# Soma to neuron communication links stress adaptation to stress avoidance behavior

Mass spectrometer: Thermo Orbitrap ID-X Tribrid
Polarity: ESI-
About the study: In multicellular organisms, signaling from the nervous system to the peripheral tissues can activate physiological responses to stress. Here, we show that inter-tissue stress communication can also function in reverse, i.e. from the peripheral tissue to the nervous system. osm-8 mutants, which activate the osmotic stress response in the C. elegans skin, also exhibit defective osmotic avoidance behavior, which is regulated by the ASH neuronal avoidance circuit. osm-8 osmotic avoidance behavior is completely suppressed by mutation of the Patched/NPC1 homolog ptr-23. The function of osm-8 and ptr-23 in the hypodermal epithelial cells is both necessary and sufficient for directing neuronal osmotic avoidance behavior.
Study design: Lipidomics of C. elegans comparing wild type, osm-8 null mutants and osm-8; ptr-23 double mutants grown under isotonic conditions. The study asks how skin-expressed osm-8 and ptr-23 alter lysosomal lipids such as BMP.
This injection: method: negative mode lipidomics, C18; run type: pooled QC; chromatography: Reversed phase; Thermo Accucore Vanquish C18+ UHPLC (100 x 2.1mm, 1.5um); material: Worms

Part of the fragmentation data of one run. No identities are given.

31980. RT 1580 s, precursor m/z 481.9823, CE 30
> 59.0139: 132
> 61.9884: 107
> 141.0170: 487
> 235.9742: 1000
> 359.4077: 77
> 370.8949: 77

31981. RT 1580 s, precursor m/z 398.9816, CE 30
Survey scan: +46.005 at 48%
> 59.0138: 848
> 141.0174: 535
> 234.9760: 1000
> 303.1116: 141
> 342.3994: 159

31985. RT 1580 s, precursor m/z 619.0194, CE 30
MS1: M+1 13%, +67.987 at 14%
> 86.0357: 117
> 127.0010: 705
> 141.0167: 1000
> 158.9762: 169
> 209.0046: 240
> 223.0213: 214
> 293.9858: 117
> 344.3078: 113

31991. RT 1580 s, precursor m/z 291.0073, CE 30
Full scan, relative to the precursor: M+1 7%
> 51.7696: 455
> 54.9416: 507
> 59.0139: 1000
> 88.3320: 563
> 186.7715: 532
> 248.1996: 659

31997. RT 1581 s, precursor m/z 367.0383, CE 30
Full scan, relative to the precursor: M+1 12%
> 84.9206: 93
> 121.0292: 1000
> 203.0329: 557
> 230.2062: 78

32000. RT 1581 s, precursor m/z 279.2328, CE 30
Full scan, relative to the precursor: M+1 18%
> 57.4251: 127
> 131.3162: 123
> 279.2346: 1000

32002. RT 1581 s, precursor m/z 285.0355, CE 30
> 59.0139: 146
> 73.0198: 74
> 121.0295: 1000
> 203.0332: 253

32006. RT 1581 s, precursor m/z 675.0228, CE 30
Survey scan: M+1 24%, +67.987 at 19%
> 100.9333: 91
> 123.9443: 52
> 141.0169: 1000
> 158.9756: 78
> 183.0050: 497
> 223.0209: 177
> 265.0086: 813
> 334.8975: 60
> 345.3233: 53
> 347.0107: 428
> 376.8786: 56
> 380.0515: 52
> 442.3380: 56

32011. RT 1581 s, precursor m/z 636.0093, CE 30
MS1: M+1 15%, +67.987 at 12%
> 79.9932: 158
> 100.9333: 157
> 113.0611: 163
> 136.0448: 129
> 141.0170: 159
> 143.9915: 1000
> 329.1898: 144

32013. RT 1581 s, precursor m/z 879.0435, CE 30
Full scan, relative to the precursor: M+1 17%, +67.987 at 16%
> 100.9335: 70
> 141.0168: 1000
> 158.9755: 72
> 223.0192: 414
> 305.0247: 414
> 374.9311: 69
> 387.0266: 156
> 473.8410: 68

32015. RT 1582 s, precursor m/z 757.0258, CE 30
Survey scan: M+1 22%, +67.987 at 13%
> 141.0169: 802
> 153.1738: 67
> 183.0057: 377
> 223.0195: 135
> 265.0080: 1000
> 347.0109: 871
> 429.0119: 82
> 451.1107: 61
> 502.4592: 59

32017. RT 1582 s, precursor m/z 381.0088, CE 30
> 55.8192: 101
> 65.7141: 102
> 67.0805: 114
> 80.6549: 103
> 217.0029: 1000

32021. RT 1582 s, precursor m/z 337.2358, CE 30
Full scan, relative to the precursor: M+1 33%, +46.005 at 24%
> 50.6048: 347
> 52.6275: 339
> 62.8038: 343
> 64.4008: 314
> 67.3378: 328
> 80.2274: 331
> 93.4790: 350
> 99.1851: 442
> 99.7711: 314
> 121.7241: 374
> 125.0869: 324
> 220.7110: 314
> 255.2345: 1000

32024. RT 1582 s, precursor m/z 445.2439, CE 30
> 59.0138: 840
> 100.9339: 378
> 116.9725: 1000
> 141.0177: 366
> 143.0720: 258
> 183.0079: 298
> 230.8286: 298
> 265.1078: 269
> 347.7563: 366
> 423.1904: 271

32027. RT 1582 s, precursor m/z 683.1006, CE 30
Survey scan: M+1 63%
> 100.9336: 1000
> 141.0164: 539
> 156.4967: 456
> 357.5309: 448
> 464.8440: 520

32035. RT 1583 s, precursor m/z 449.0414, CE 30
> 59.0136: 630
> 61.9883: 310
> 97.0662: 268
> 99.0453: 304
> 121.0295: 889
> 141.0166: 578
> 161.1410: 312
> 203.0328: 1000
> 291.2790: 343
> 387.8348: 310
> 410.1740: 307

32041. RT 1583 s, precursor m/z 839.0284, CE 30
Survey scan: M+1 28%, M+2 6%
> 100.9337: 105
> 141.0169: 819
> 183.0053: 367
> 223.0216: 109
> 231.1901: 83
> 265.0076: 846
> 265.0353: 85
> 265.2747: 80
> 297.2850: 98
> 342.2302: 93
> 347.0097: 1000
> 347.0528: 100
> 429.0142: 161
> 515.8933: 97

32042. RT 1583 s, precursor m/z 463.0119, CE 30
> 66.1930: 136
> 66.4004: 157
> 112.7755: 159
> 134.3469: 198
> 217.0024: 1000

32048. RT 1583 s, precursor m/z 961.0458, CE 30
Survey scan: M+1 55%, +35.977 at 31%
> 116.5649: 956
> 141.0170: 1000
> 143.3984: 888
> 158.9748: 757
> 217.6103: 842
> 305.0244: 916

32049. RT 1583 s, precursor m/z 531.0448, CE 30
> 59.0139: 444
> 100.1286: 415
> 100.9341: 641
> 110.9267: 423
> 141.0176: 571
> 203.0325: 1000
> 240.9594: 461

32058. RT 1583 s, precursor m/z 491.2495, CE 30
> 59.0142: 996
> 238.7689: 780
> 256.9242: 829
> 391.3560: 1000

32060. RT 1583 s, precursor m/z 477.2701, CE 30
> 59.0140: 1000
> 82.5994: 627
> 99.0453: 602
> 125.2563: 580
> 142.6112: 554
> 152.8092: 579

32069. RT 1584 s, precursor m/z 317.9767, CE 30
> 57.0346: 306
> 59.0139: 1000
> 99.0455: 441
> 235.9740: 495
> 282.9771: 264

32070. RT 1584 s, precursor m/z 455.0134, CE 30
> 61.9883: 556
> 67.0042: 305
> 127.0010: 621
> 141.0172: 1000
> 292.2776: 362

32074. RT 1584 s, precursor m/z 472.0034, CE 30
> 61.9883: 419
> 90.9058: 178
> 143.9915: 1000
> 345.3122: 150

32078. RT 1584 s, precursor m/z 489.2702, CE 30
> 59.0139: 1000
> 100.9322: 836
> 127.8970: 989
> 141.9327: 891
> 199.8698: 887
> 409.0277: 844

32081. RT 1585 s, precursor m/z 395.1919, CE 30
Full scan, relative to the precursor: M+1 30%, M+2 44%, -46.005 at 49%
> 59.4188: 995
> 64.4722: 950
> 84.2968: 991
> 248.6874: 1000
> 280.6660: 998

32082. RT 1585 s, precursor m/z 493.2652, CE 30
> 61.9883: 272
> 65.9805: 255
> 139.9651: 219
> 141.0172: 224
> 246.9825: 1000
> 280.7087: 238
> 328.9845: 303
> 403.4176: 252

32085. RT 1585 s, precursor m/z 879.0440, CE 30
> 141.0165: 1000
> 146.0832: 562
> 148.9019: 639
> 203.1898: 613
> 306.9984: 830
> 422.0905: 670
> 510.2249: 617

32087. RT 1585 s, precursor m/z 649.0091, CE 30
> 100.9340: 610
> 122.8775: 486
> 141.0169: 1000
> 306.0289: 421
> 344.9542: 464
> 468.0211: 424
> 644.2314: 455

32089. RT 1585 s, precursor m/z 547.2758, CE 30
> 58.8908: 755
> 65.9634: 794
> 100.9332: 1000
> 158.9756: 991
> 220.8678: 697
> 310.8716: 910

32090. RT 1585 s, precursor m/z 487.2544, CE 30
> 59.0138: 949
> 100.9335: 673
> 158.9762: 1000
> 417.1313: 563

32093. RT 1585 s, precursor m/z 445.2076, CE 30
> 59.0138: 1000
> 62.0643: 598
> 91.1172: 494
> 116.9731: 764
> 153.0101: 559

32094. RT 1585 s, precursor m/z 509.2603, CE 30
> 141.0170: 1000
> 486.2000: 225

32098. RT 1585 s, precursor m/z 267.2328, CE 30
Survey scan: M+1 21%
> 72.1041: 69
> 78.4808: 71
> 124.0085: 76
> 267.2332: 1000

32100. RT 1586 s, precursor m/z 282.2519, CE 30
> 59.0139: 82
> 65.0937: 65
> 200.1432: 64
> 200.9453: 1000
> 282.2517: 756

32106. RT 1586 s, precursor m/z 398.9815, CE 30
> 51.4164: 344
> 51.4949: 327
> 59.0139: 1000
> 70.3529: 317
> 118.0388: 383
> 118.7770: 380
> 234.9766: 499

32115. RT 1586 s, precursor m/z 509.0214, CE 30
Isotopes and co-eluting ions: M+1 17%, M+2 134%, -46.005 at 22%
> 62.6970: 187
> 62.8298: 195
> 141.0168: 1000
> 156.4597: 193

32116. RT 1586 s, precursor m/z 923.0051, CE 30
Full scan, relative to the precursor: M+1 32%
> 99.0411: 1000
> 110.9281: 891
> 291.4111: 813

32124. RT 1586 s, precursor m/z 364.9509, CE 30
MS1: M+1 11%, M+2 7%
> 50.2889: 42
> 52.4488: 47
> 93.2732: 42
> 95.3645: 41
> 102.6384: 49
> 179.4834: 43
> 200.9451: 1000
> 214.2137: 41
> 282.9488: 182
